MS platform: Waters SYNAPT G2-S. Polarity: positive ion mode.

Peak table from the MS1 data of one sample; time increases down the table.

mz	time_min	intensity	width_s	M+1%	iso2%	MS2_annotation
294.170	2.75	2.2e4	29	-	-
288.084	2.75	2.1e4	20	-	-
334.092	2.75	9.4e3	22	-	-
303.086	2.75	9.1e3	13	-	-
387.126	2.75	7.4e3	17	-	-
299.146	2.75	6.3e3	12	-	-
317.156	2.75	3.8e3	37	-	-
445.167	2.75	3.5e3	29	-	-
235.169	2.81	7.2e4	20	-	-	C15H23O2+
451.193	2.81	5.0e4	17	22	-
237.073	2.81	4.4e4	25	-	-
177.128	2.81	2.2e4	17	-	-
429.211	2.81	1.9e4	17	-	-	C21H33O9+
411.200	2.81	1.7e4	17	-	-
267.120	2.81	1.5e4	37	-	-
182.129	2.81	1.0e4	24	-	-
371.131	2.81	6.4e3	25	-	-
234.082	2.81	6.4e3	15	-	-
217.159	2.81	5.5e3	17	-	-
453.208	2.81	5.5e3	74	-	-
251.126	2.81	4.3e3	54	-	-
365.120	2.81	4.0e3	20	-	-
207.138	2.81	3.9e3	20	-	-
330.227	2.89	1.1e4	20	27	-
239.125	2.89	1.1e4	15	-	-
265.105	2.89	7.1e3	24	-	-
197.080	2.89	5.9e3	24	-	-
151.076	2.89	4.3e3	15	-	-
193.086	2.89	4.0e3	20	-	-
293.136	2.89	3.3e3	49	-	-
501.099	2.95	6.2e3	20	-	-
421.148	2.95	5.7e3	20	-	-
167.071	2.95	4.8e3	20	-	-
307.115	2.95	4.5e3	28	-	-
272.186	3.01	1.9e5	15	-	-
279.132	3.01	5.0e4	15	15	-
305.111	3.01	4.8e4	32	-	-
344.206	3.01	3.8e4	15	19	-
427.193	3.01	3.2e4	15	20	-
221.079	3.01	1.9e4	15	16	-
175.148	3.01	1.2e4	20	-	-
130.050	3.01	1.0e4	15	-	-
137.060	3.01	9.6e3	12	-	-
240.123	3.01	6.8e3	15	-	-
163.076	3.01	5.5e3	15	-	-
398.113	3.01	4.8e3	17	-	-
129.068	3.01	4.5e3	20	-	-
135.081	3.01	3.7e3	15	-	-
321.149	3.09	6.4e4	17	-	-
239.089	3.09	3.7e4	17	-	-
399.125	3.09	2.7e4	17	19	-
217.159	3.09	1.8e4	13	-	-
223.095	3.09	1.1e4	17	-	-
483.146	3.09	6.7e3	25	-	-
311.183	3.09	5.3e3	13	-	-
323.147	3.09	4.7e3	35	-	-
227.126	3.09	4.4e3	17	-	-
463.157	3.14	1.0e4	28	-	-
229.119	3.14	6.6e3	28	-	-
411.200	3.14	5.3e3	17	-	-
201.125	3.14	4.6e3	28	-	-
166.087	3.22	9.7e4	13	-	-	C9H12NO2+
148.076	3.22	6.1e4	17	-	-	C9H10NO+
291.131	3.22	1.3e4	21	17	-
120.081	3.22	7.3e3	17	-	-
269.149	3.22	5.7e3	17	-	-
469.168	3.22	4.2e3	28	-	-
191.071	3.28	1.1e4	17	-	-
449.177	3.28	3.6e3	28	-	-
272.185	3.36	3.5e4	15	-	-
330.227	3.36	2.1e4	15	19	-
369.152	3.36	7.1e3	15	-	-
188.071	3.36	7.0e3	40	-	-
130.066	3.36	6.2e3	15	-	-
177.055	3.36	4.1e3	24	-	-
253.105	3.36	3.6e3	15	-	-
399.165	3.36	3.3e3	15	-	-
284.186	3.42	1.5e5	12	-	-
267.122	3.42	1.3e4	20	-	-
345.152	3.42	1.2e4	17	-	-
287.146	3.42	7.8e3	20	-	-
473.198	3.42	6.0e3	17	-	-
387.161	3.42	4.4e3	20	-	-
385.146	3.48	4.0e4	15	-	-
209.116	3.48	6.5e3	28	-	-
291.120	3.48	4.0e3	12	-	-
401.118	3.48	3.7e3	25	-	-
346.222	3.56	3.0e4	17	-	-
221.080	3.56	6.2e3	20	-	-
181.086	3.56	4.3e3	33	-	-
330.136	3.56	3.5e3	28	-	-
411.199	3.62	1.3e4	17	21	-
462.233	3.62	1.1e4	28	28	-
170.061	3.70	1.6e6	13	-	-
115.055	3.70	5.8e4	13	-	-
437.105	3.70	5.3e3	17	-	-
342.227	3.75	1.9e4	20	-	-
407.167	3.75	1.7e4	20	-	-
231.136	3.75	5.9e3	25	-	-
191.143	3.75	5.6e3	28	-	-
133.101	3.75	5.1e3	17	-	-
379.101	3.75	4.1e3	28	-	-
359.130	3.75	3.8e3	25	-	-
151.076	3.75	3.3e3	17	-	-
130.066	3.83	5.6e4	15	-	-
302.196	3.83	1.2e4	20	-	-
471.216	3.83	4.6e3	15	-	-
173.079	3.83	3.4e3	20	-	-
383.130	3.89	2.8e4	17	17	-
497.125	3.89	5.7e3	17	28	59
207.101	3.89	5.1e3	24	13	-
165.055	3.89	4.8e3	20	-	-
269.136	3.89	4.7e3	24	-	-
473.199	3.89	4.4e3	17	-	-
223.096	3.89	4.3e3	20	-	-
483.146	3.95	6.7e4	15	20	2
449.141	3.95	5.0e4	20	-	-
131.050	3.95	4.9e4	12	-	-
425.144	3.95	3.7e4	12	22	6
103.055	3.95	2.7e4	23	-	-
241.068	3.95	1.8e4	23	-	-
407.133	3.95	1.6e4	12	25	-
481.131	3.95	1.3e4	15	28	-
233.117	3.95	1.1e4	15	-	-
443.154	3.95	1.1e4	15	24	-
137.060	3.95	5.3e3	20	-	-
249.112	3.95	5.0e3	24	-	-
189.092	3.95	4.1e3	24	-	-
273.076	4.03	4.6e4	25	-	-
185.115	4.03	7.5e3	17	-	-
425.178	4.03	5.4e3	17	-	-
423.127	4.03	4.2e3	20	20	-
405.116	4.03	4.0e3	20	-	-
397.146	4.03	3.7e3	17	-	-
275.126	4.09	6.6e3	20	-	-
311.147	4.09	4.6e3	16	-	-
471.182	4.17	4.5e3	21	-	-
369.151	4.23	3.5e4	16	17	-
233.076	4.23	1.8e4	16	-	-
161.060	4.23	8.8e3	20	-	-
265.105	4.23	7.1e3	32	14	-
293.137	4.23	7.0e3	16	-	-
431.131	4.23	6.5e3	20	-	-
333.131	4.23	4.7e3	16	-	-
409.146	4.23	3.9e3	48	-	-
235.095	4.23	3.4e3	28	-	-
358.223	4.23	3.2e3	20	-	-
451.193	4.30	7.6e3	15	23	-
397.146	4.36	4.2e3	16	18	-
130.066	4.42	2.4e5	15	-	-
315.129	4.42	7.7e3	15	-	-
355.173	4.42	5.8e3	20	-	-
293.147	4.50	1.1e6	17	12	2
369.152	4.50	1.1e6	13	15	2
271.165	4.50	3.7e5	17	-	-
311.149	4.50	9.8e4	17	-	-	C16H23O6+
130.050	4.50	7.4e4	17	-	-
254.139	4.50	4.9e4	17	-	-
147.077	4.50	3.7e4	17	-	-
129.066	4.50	3.5e4	17	-	-
385.124	4.50	3.4e4	17	-	-
125.097	4.50	2.6e4	17	7	-
135.117	4.50	2.6e4	13	-	-
107.086	4.50	1.9e4	13	-	-
193.120	4.50	1.7e4	13	-	-
247.133	4.50	1.4e4	17	-	-
153.128	4.50	1.4e4	28	-	-
391.133	4.50	1.3e4	13	-	-
184.057	4.50	1.2e4	17	-	-
275.128	4.50	1.2e4	13	-	-
253.154	4.50	1.1e4	20	-	-
328.211	4.50	8.1e3	17	-	-
329.160	4.50	6.6e3	23	-	-
229.122	4.50	4.5e3	20	-	-
105.070	4.50	4.4e3	17	-	-
118.066	4.50	4.4e3	17	-	-
409.182	4.50	4.4e3	20	-	-
231.138	4.50	4.3e3	35	-	-
257.117	4.50	4.3e3	40	-	-
172.976	4.50	3.8e3	13	-	-
249.148	4.50	3.4e3	28	-	-
123.081	4.50	3.3e3	20	-	-
219.139	4.50	3.3e3	17	-	-
429.172	4.56	7.8e4	20	19	-
509.162	4.56	1.3e4	20	-	-
197.081	4.56	8.9e3	17	-	-
445.143	4.56	7.5e3	12	-	-
253.142	4.56	6.2e3	28	-	-
149.133	4.56	6.0e3	17	-	-
223.073	4.56	5.3e3	28	-	-
195.138	4.56	3.6e3	20	-	-
227.126	4.70	3.2e3	23	-	-
369.152	4.78	6.4e5	12	15	-
311.149	4.78	4.0e4	12	18	-
193.062	4.78	2.7e4	12	20	-
385.123	4.78	2.5e4	12	-	-
391.134	4.78	1.9e4	16	14	-
286.201	4.78	1.7e4	15	14	-
135.118	4.78	1.4e4	15	-	-
184.057	4.78	1.3e4	16	-	-
193.121	4.78	1.2e4	15	-	-
107.086	4.78	1.1e4	15	-	-
400.081	4.78	8.8e3	12	-	-
431.122	4.78	7.0e3	20	-	-
291.121	4.78	6.6e3	15	-	-
310.086	4.78	3.8e3	28	-	-
407.167	4.78	3.5e3	12	-	-
229.122	4.78	3.4e3	20	-	-
328.212	4.83	1.3e4	15	17	-
333.130	4.83	4.5e3	15	-	-
479.117	4.89	9.3e3	25	-	-
411.162	4.97	6.8e3	16	17	-
121.065	4.97	3.9e3	12	-	-
167.070	4.97	3.8e3	12	-	-
330.227	5.03	1.6e5	16	-	-
449.178	5.03	6.1e3	12	-	-
195.912	5.03	3.8e3	106	-	-
253.142	5.03	3.2e3	16	-	-
303.086	5.11	1.3e5	16	15	-
267.120	5.11	6.2e4	16	12	-
501.100	5.11	3.6e4	16	24	6
209.117	5.11	6.7e3	16	-	-
203.107	5.11	5.4e3	20	-	-
177.055	5.11	5.2e3	28	-	-
153.019	5.11	4.8e3	36	-	-
385.146	5.11	3.2e3	21	-	-
461.107	5.11	3.2e3	21	-	-
181.086	5.16	1.0e4	28	-	-
325.068	5.16	9.9e3	28	-	-
297.167	5.16	7.5e3	20	-	-
226.144	5.24	1.8e4	12	-	-
305.101	5.24	1.6e4	20	-	-	C16H17O6+
450.176	5.24	8.8e3	23	-	-	C22H28NO9+
431.188	5.24	4.1e3	15	-	-
131.050	5.24	3.9e3	20	-	-
286.202	5.36	1.8e6	12	14	2
227.128	5.36	6.1e4	12	-	-
249.110	5.36	1.1e4	12	-	-
407.164	5.36	1.0e4	15	-	-
137.988	5.44	4.1e3	227	9	-
223.094	5.49	3.5e3	25	-	-
463.157	5.57	1.2e5	16	-	-	C21H28NaO10+
170.060	5.57	1.1e5	13	-	-
151.076	5.57	3.8e4	16	-	-
363.104	5.57	2.8e4	16	-	-
330.228	5.57	2.3e4	16	-	-
247.133	5.57	1.6e4	25	-	-
265.143	5.57	6.8e3	23	-	-
115.055	5.57	5.4e3	13	-	-
299.128	5.57	4.5e3	16	-	-
123.081	5.57	4.3e3	20	-	-
473.198	5.63	6.6e3	13	-	-
328.212	5.71	2.4e4	23	-	-
341.120	5.77	6.5e3	20	-	-
371.168	5.77	5.4e3	33	-	-
486.232	5.77	3.3e3	28	-	-
286.201	5.83	1.5e5	12	15	-
303.086	5.83	2.1e4	24	-	-
276.159	5.83	7.4e3	12	-	-
130.051	5.83	7.3e3	15	-	-
227.128	5.83	6.4e3	29	-	-
452.192	5.83	3.6e3	25	-	-
454.207	5.91	1.1e5	20	-	-	C22H32NO9+
267.122	5.91	1.9e4	17	-	-
453.209	5.91	8.1e3	37	-	-
207.102	5.91	5.7e3	17	-	-
331.228	5.97	6.1e4	17	21	-	C21H31O3+
565.261	5.97	4.6e4	17	29	-
365.193	5.97	1.8e4	17	-	-
349.237	5.97	1.2e4	29	-	-
463.157	5.97	1.0e4	17	24	-
372.238	5.97	8.3e3	25	-	-
411.162	5.97	7.9e3	32	-	-
269.136	5.97	7.1e3	17	-	-
423.165	5.97	6.1e3	17	-	-
311.146	5.97	4.0e3	37	-	-
330.227	6.05	7.1e4	20	-	-	C17H32NO5+
298.201	6.05	2.0e4	17	-	-
469.203	6.05	1.2e4	17	-	-
203.107	6.05	8.5e3	17	-	-
247.133	6.05	5.9e3	17	-	-
229.123	6.05	5.2e3	33	-	-
431.185	6.05	4.4e3	49	-	-
428.279	6.05	4.0e3	20	-	-
235.169	6.05	3.9e3	29	-	-
180.102	6.05	3.5e3	20	-	-
201.127	6.05	3.4e3	29	-	-
435.198	6.11	6.0e4	17	-	-
455.224	6.11	3.7e4	17	22	-
407.163	6.11	2.3e4	32	-	-
201.164	6.11	2.1e4	17	-	-
219.174	6.11	1.0e4	17	-	-
411.199	6.11	5.7e3	20	-	-
159.117	6.11	4.7e3	58	-	-
369.151	6.11	4.5e3	22	-	-
203.179	6.11	4.5e3	29	-	-
413.214	6.11	3.5e3	17	-	-
308.185	6.19	5.4e5	16	-	-
347.221	6.19	1.4e5	20	-	-
563.245	6.19	7.7e4	34	-	-
329.211	6.19	6.9e4	24	-	-
249.112	6.19	3.6e4	16	-	-
247.094	6.19	3.0e4	16	-	-
147.081	6.19	1.5e4	16	-	-
207.102	6.19	1.4e4	16	-	-
189.091	6.19	1.3e4	16	-	-
455.187	6.19	1.2e4	16	23	-
286.201	6.19	1.0e4	16	-	-
161.097	6.19	9.2e3	16	-	-
299.201	6.19	9.1e3	25	-	-
324.181	6.19	6.8e3	16	-	-
269.190	6.19	6.4e3	20	-	-
287.200	6.19	6.1e3	29	-	-
105.070	6.19	4.5e3	20	-	-
276.160	6.19	4.1e3	20	-	-
471.219	6.19	4.1e3	16	-	-
128.063	6.19	3.3e3	41	-	-
310.201	6.25	1.5e6	25	18	-
300.217	6.25	2.6e5	12	-	-	C16H30NO4+
449.177	6.25	4.9e4	17	22	-
251.128	6.25	3.7e4	25	15	-
291.120	6.25	1.6e4	17	-	-
332.183	6.25	1.1e4	17	-	-
233.154	6.25	1.1e4	17	-	-
187.148	6.25	1.1e4	17	-	-
273.110	6.25	8.2e3	34	18	-
145.065	6.25	7.7e3	17	-	-
131.086	6.25	6.3e3	24	-	-
527.245	6.25	3.3e3	34	-	-
565.260	6.31	1.1e5	12	-	-	C27H42NaO11+
301.216	6.31	2.1e4	33	29	-
365.120	6.31	1.5e4	16	-	-
297.167	6.31	8.6e3	29	17	-
507.257	6.31	8.4e3	34	-	-
351.141	6.31	3.7e3	29	-	-
409.146	6.31	3.5e3	29	-	-
464.300	6.31	3.2e3	37	-	-
354.100	6.39	1.9e5	13	-	-	C16H20NO6S+
288.159	6.39	1.2e5	21	18	-
274.144	6.39	9.4e4	13	-	-	C16H20NO3+
201.055	6.39	3.2e4	17	-	-
505.240	6.39	3.1e4	21	-	-
486.172	6.39	1.7e4	16	27	-
271.205	6.39	1.4e4	17	23	-
310.141	6.39	1.1e4	24	-	-
285.181	6.39	1.1e4	21	-	-
253.195	6.39	1.0e4	21	-	-
343.136	6.39	1.0e4	24	-	-
317.137	6.39	7.8e3	22	-	-
121.102	6.39	7.8e3	25	-	-
203.070	6.39	7.4e3	24	-	-
553.260	6.39	6.6e3	21	-	-
149.097	6.39	5.9e3	25	-	-
363.105	6.39	4.6e3	16	-	-
115.055	6.39	4.3e3	34	-	-
395.240	6.39	3.5e3	25	-	-
323.183	6.39	3.5e3	36	-	-
296.125	6.45	3.0e4	22	-	-
358.258	6.45	2.2e4	17	23	-
272.130	6.45	9.9e3	21	-	-
501.229	6.45	6.1e3	17	-	-
123.117	6.45	5.4e3	22	-	-
539.281	6.45	4.7e3	21	-	-
151.112	6.45	4.2e3	36	-	-
344.187	6.45	4.1e3	54	-	-
133.102	6.45	3.5e3	83	-	-
249.184	6.45	3.4e3	21	-	-
267.122	6.53	5.7e4	22	-	-
457.203	6.53	2.1e4	25	-	-
367.136	6.53	1.7e4	29	-	-
453.172	6.53	1.6e4	17	-	-
253.143	6.53	1.2e4	21	12	-
354.227	6.53	9.6e3	22	-	-
165.091	6.53	9.2e3	17	-	-
181.086	6.53	8.2e3	12	-	-
277.142	6.53	7.3e3	41	-	-
314.222	6.53	7.1e3	37	-	-
237.148	6.53	6.8e3	17	-	-
293.136	6.53	5.5e3	22	21	-
275.127	6.53	5.0e3	29	-	-
305.173	6.53	4.8e3	17	-	-
135.081	6.53	4.2e3	21	-	-
119.086	6.53	4.2e3	75	-	-
235.131	6.53	4.0e3	25	-	-
559.178	6.53	3.6e3	17	-	-
223.169	6.53	3.4e3	45	-	-
412.284	6.59	6.7e4	17	28	-
435.198	6.59	4.0e4	17	22	-
430.294	6.59	3.7e4	21	-	-
344.242	6.59	3.5e4	29	-	-
291.120	6.59	3.3e4	25	-	-
400.268	6.59	2.1e4	21	-	-
413.178	6.59	2.0e4	17	20	-
337.252	6.59	1.7e4	25	25	-
448.304	6.59	1.7e4	17	-	-
201.164	6.59	1.6e4	17	-	-
219.174	6.59	8.9e3	20	-	-
199.021	6.59	6.2e3	33	-	-
145.102	6.59	6.0e3	49	-	-
287.200	6.59	5.5e3	25	-	-
